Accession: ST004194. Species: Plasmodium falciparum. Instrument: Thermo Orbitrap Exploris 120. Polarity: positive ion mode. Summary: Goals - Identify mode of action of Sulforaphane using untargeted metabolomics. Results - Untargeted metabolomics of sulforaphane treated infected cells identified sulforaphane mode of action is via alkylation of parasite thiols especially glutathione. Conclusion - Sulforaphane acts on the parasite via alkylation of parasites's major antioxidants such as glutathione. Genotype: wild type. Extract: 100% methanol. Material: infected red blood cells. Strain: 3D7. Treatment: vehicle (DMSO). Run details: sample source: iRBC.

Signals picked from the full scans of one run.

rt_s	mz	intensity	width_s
592	116.074	8.1e5	10
592	331.254	3.4e5	22
592	318.130	2.8e5	16
592	733.246	2.4e5	6
593	256.082	1.0e6	12
593	340.246	7.2e5	46
593	446.261	5.6e5	19
593	212.090	4.1e5	7
593	302.565	3.0e5	8
593	252.144	2.6e5	68
593	466.189	2.5e5	22
593	384.180	2.5e5	21
594	724.570	2.3e6	89
594	170.092	5.9e5	16
594	760.870	2.9e5	13
594	300.265	2.3e5	27
594	191.103	2.3e5	12
594	841.716	2.2e5	11
596	225.132	5.3e5	67
596	86.071	2.5e5	121
596	464.334	2.3e5	35
596	202.217	2.2e5	26
597	119.126	4.1e5	49
597	343.307	2.5e5	77
598	163.116	2.0e6	12
598	200.176	1.5e6	18
598	433.310	2.5e5	55
598	409.231	2.3e5	18
599	395.215	7.2e5	27
599	387.125	4.2e5	15
599	679.481	3.0e5	9
599	542.428	2.8e5	90
599	855.225	2.2e5	10
599	612.182	6.3e5	33
599	349.118	5.1e5	42
599	698.255	4.7e5	18
599	279.093	3.3e5	15
599	227.169	3.3e5	37
599	187.144	2.3e5	23
600	104.071	2.2e6	5
